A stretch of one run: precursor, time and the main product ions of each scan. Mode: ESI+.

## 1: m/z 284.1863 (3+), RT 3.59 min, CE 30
mz:
102.0915, 114.5658, 123.0797, 123.1171, 124.1209, 143.0944, 143.5956, 145.0504, 156.1024, 184.1339, 202.1080, 203.1113, 227.1402, 228.1231, 243.1462, 245.1507, 324.2194, 402.2135
Abund:
6, 18, 8, 81, 8, 78, 21, 18, 18, 13, 100, 8, 12, 7, 14, 19, 8, 8

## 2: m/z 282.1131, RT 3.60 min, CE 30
mz:
114.9483, 172.8226, 188.0528, 188.0712, 282.1134
Abund:
2, 3, 3, 17, 100

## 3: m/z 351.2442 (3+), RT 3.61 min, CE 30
mz:
123.1172, 143.0948, 184.1345, 184.1697, 193.1391, 193.6408, 202.1080, 234.1783, 284.1865, 284.6838, 285.1852, 302.1967, 324.2173, 334.7286, 335.2304, 345.2389, 485.2872, 585.3749
Abund:
97, 21, 18, 19, 80, 19, 100, 22, 30, 27, 20, 46, 19, 38, 15, 15, 24, 21

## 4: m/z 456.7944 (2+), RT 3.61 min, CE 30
mz:
95.6924, 97.1979, 102.0916, 113.5740, 123.1175, 124.1232, 141.1415, 150.5109, 166.1598, 202.1070, 346.1518, 416.2685, 459.1201, 729.4141, 730.4366
Abund:
8, 6, 100, 7, 20, 7, 7, 8, 7, 11, 14, 7, 7, 13, 8

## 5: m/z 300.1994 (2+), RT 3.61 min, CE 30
mz:
81.0702, 84.0812, 102.0916, 115.0397, 123.1172, 124.1212, 143.0943, 159.0658, 193.1399, 202.1084, 216.1240, 217.1279, 300.1999, 302.1978, 321.0008, 416.2294, 424.3126, 501.0862
Abund:
17, 7, 100, 9, 70, 6, 10, 25, 17, 19, 73, 10, 5, 39, 5, 18, 6, 5

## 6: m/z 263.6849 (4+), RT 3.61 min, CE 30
mz:
114.5656, 123.1172, 124.1208, 143.0946, 145.0503, 162.0768, 164.6106, 184.1345, 193.1391, 193.6406, 202.1081, 203.1119, 234.1791, 245.1506, 284.1877, 302.1975, 324.2197, 345.2390
Abund:
13, 100, 11, 49, 19, 10, 9, 8, 82, 22, 93, 10, 8, 17, 13, 51, 10, 25

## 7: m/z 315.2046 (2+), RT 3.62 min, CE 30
mz:
81.0701, 84.0812, 102.0916, 103.0948, 123.1172, 128.1076, 145.0501, 193.1391, 202.1080, 446.2391, 447.2439
Abund:
9, 4, 100, 4, 23, 5, 4, 4, 5, 21, 5

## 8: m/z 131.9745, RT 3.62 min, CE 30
mz:
86.0967, 87.1000, 88.0044, 107.9506, 111.0206, 125.9614
Abund:
100, 3, 5, 3, 3, 6

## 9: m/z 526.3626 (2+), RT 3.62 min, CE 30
mz:
123.1172, 166.1594, 184.1700, 202.1079, 284.1864, 285.1832, 334.7288, 375.7682, 376.2697, 385.2709, 476.3199, 476.8197, 485.2869, 526.3624, 567.3677, 585.3770, 868.5541, 869.5574
Abund:
89, 29, 67, 87, 55, 30, 73, 100, 37, 57, 50, 28, 56, 61, 32, 66, 98, 51

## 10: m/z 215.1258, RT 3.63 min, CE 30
mz:
55.2488, 65.4597, 159.0658, 215.1259
Abund:
10, 8, 15, 100

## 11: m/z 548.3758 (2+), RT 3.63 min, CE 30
mz:
133.7711, 146.1181, 180.6342, 184.1716, 289.0823, 344.0018, 357.2437, 377.7294, 912.5825
Abund:
47, 100, 44, 65, 56, 55, 72, 50, 92

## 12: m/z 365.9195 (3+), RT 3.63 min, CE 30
mz:
123.1174, 146.1178, 202.1082, 215.1505, 257.1315, 315.4064, 336.7703, 509.5199, 585.3596, 612.3778, 852.6261
Abund:
62, 47, 100, 40, 32, 33, 36, 34, 34, 35, 38

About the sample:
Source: Chryseobacterium timonianum
Mass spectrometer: Thermo Orbitrap Exploris 120
Study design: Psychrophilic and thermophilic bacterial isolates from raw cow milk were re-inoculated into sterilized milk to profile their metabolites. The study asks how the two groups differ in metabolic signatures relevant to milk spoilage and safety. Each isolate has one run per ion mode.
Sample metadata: group: psychrophile; material: sterilized milk culture; treatment: psychrophilic isolate inoculated, 6.5 C for 10 days; strain: isolate C5; method: positive ion mode
Title: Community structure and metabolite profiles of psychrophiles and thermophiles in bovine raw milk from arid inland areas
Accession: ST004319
